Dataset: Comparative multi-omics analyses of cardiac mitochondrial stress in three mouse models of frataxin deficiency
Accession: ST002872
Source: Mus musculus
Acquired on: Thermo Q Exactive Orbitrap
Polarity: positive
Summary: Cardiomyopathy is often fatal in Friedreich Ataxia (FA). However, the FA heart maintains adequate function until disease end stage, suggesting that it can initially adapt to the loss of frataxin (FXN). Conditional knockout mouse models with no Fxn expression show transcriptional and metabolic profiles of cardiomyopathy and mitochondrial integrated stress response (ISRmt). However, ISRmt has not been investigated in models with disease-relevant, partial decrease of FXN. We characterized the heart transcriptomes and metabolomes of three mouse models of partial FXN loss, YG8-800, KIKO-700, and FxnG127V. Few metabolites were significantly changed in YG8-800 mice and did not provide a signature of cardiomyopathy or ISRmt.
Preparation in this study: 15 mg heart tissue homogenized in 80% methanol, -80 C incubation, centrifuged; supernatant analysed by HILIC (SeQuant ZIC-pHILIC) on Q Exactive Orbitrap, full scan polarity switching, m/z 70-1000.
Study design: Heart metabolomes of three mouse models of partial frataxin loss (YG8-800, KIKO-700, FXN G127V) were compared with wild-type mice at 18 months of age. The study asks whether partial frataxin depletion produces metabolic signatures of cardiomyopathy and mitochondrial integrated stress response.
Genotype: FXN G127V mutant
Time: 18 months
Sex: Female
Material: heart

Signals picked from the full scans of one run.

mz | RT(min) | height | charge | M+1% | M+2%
172.097 | 10.39 | 7.8e4 | - | - | -
610.186 | 10.39 | 6.1e4 | - | - | -
318.130 | 10.39 | 5.7e4 | - | - | -
893.137 | 10.41 | 3.5e5 | - | - | -
768.123 | 10.41 | 3.3e5 | 1 | 54 | -
330.010 | 10.41 | 2.8e5 | - | - | -
174.128 | 10.41 | 1.8e5 | - | - | -
698.101 | 10.41 | 1.7e5 | - | - | -
139.050 | 10.41 | 1.7e5 | - | - | -
270.010 | 10.41 | 1.6e5 | - | - | -
114.072 | 10.41 | 1.5e5 | - | - | -
170.048 | 10.41 | 1.2e5 | - | - | -
215.066 | 10.41 | 9.8e4 | - | - | -
822.115 | 10.41 | 9.7e4 | - | - | -
139.087 | 10.41 | 9.0e4 | - | - | -
400.029 | 10.41 | 5.7e4 | - | - | -
167.041 | 10.43 | 3.4e5 | - | - | -
234.097 | 10.43 | 2.9e5 | - | - | -
697.102 | 10.43 | 2.3e5 | 2 | 53 | -
128.045 | 10.43 | 1.7e5 | - | - | -
287.049 | 10.43 | 1.6e5 | - | - | -
179.064 | 10.43 | 1.6e5 | - | - | -
228.232 | 10.43 | 1.4e5 | - | - | -
213.160 | 10.43 | 9.5e4 | - | - | -
948.130 | 10.43 | 6.3e4 | - | - | -
128.013 | 10.45 | 1.8e5 | - | - | -
314.033 | 10.45 | 1.6e5 | - | - | -
225.124 | 10.45 | 1.3e5 | - | - | -
125.107 | 10.45 | 1.3e5 | - | - | -
895.135 | 10.45 | 1.3e5 | - | - | -
161.071 | 10.45 | 1.2e5 | - | - | -
119.060 | 10.45 | 6.8e4 | - | - | -
685.202 | 10.45 | 3.9e4 | - | - | -
202.123 | 10.47 | 3.2e5 | - | - | -
168.048 | 10.47 | 2.1e5 | - | - | -
190.119 | 10.47 | 2.0e5 | - | - | -
630.074 | 10.47 | 1.8e5 | - | - | -
144.048 | 10.47 | 1.6e5 | - | - | -
255.028 | 10.47 | 7.0e4 | - | - | -
768.625 | 10.47 | 6.1e4 | - | - | -
130.043 | 10.49 | 3.0e5 | - | - | -
130.022 | 10.49 | 2.1e5 | - | - | -
189.031 | 10.49 | 1.9e5 | - | - | -
252.108 | 10.49 | 1.9e5 | - | - | -
86.096 | 10.49 | 1.8e5 | - | - | -
128.107 | 10.49 | 1.4e5 | - | - | -
122.097 | 10.49 | 1.3e5 | - | - | -
448.351 | 10.49 | 6.9e4 | - | - | -
253.025 | 10.49 | 6.4e4 | - | - | -
251.026 | 10.51 | 2.9e5 | - | - | -
229.228 | 10.51 | 1.7e5 | - | - | -
144.046 | 10.51 | 1.6e5 | - | - | -
290.134 | 10.51 | 6.1e4 | - | - | -
71.902 | 10.51 | 6.0e4 | - | - | -
770.121 | 10.51 | 5.5e4 | - | - | -
167.041 | 10.53 | 2.7e5 | - | - | -
543.175 | 10.53 | 1.8e5 | - | - | -
395.074 | 10.53 | 1.7e5 | - | - | -
447.347 | 10.53 | 1.4e5 | - | - | -
80.049 | 10.53 | 1.2e5 | - | - | -
260.135 | 10.53 | 1.2e5 | - | - | -
505.058 | 10.53 | 1.1e5 | - | - | -
233.113 | 10.53 | 6.3e4 | - | - | -
120.081 | 10.53 | 5.7e4 | - | - | -
75.031 | 10.53 | 4.2e4 | - | - | -
149.038 | 10.55 | 3.0e5 | - | - | -
125.984 | 10.55 | 2.6e5 | - | - | -
126.002 | 10.55 | 2.5e5 | - | - | -
139.050 | 10.55 | 1.7e5 | - | - | -
112.039 | 10.55 | 1.6e5 | - | - | -
258.064 | 10.55 | 6.8e4 | - | - | -
111.055 | 10.57 | 3.0e5 | - | - | -
152.071 | 10.57 | 2.2e5 | - | - | -
138.066 | 10.57 | 1.9e5 | - | - | -
960.673 | 10.57 | 1.6e5 | - | - | -
153.066 | 10.57 | 1.6e5 | - | - | -
185.165 | 10.57 | 1.5e5 | - | - | -
116.143 | 10.57 | 1.4e5 | - | - | -
128.143 | 10.57 | 1.3e5 | - | - | -
611.184 | 10.57 | 3.6e4 | - | - | -
126.035 | 10.59 | 2.3e5 | - | - | -
172.153 | 10.59 | 1.9e5 | - | - | -
310.038 | 10.59 | 1.4e5 | - | - | -
239.081 | 10.59 | 1.1e5 | - | - | -
149.071 | 10.61 | 1.5e5 | - | - | -
354.285 | 10.61 | 1.0e5 | - | - | -
959.670 | 10.61 | 1.0e5 | - | - | -
85.048 | 10.61 | 9.7e4 | - | - | -
240.054 | 10.61 | 9.0e4 | - | - | -
218.102 | 10.61 | 8.8e4 | - | - | -
810.133 | 10.61 | 8.5e4 | - | - | -
140.034 | 10.61 | 7.7e4 | - | - | -
149.083 | 10.63 | 3.0e5 | - | - | -
86.060 | 10.63 | 2.5e5 | - | - | -
140.002 | 10.63 | 1.7e5 | - | - | -
154.134 | 10.63 | 1.2e5 | - | - | -
215.158 | 10.63 | 8.9e4 | - | - | -
648.064 | 10.63 | 6.9e4 | - | - | -
108.081 | 10.63 | 3.9e4 | - | - | -
129.066 | 10.65 | 3.5e5 | - | - | -
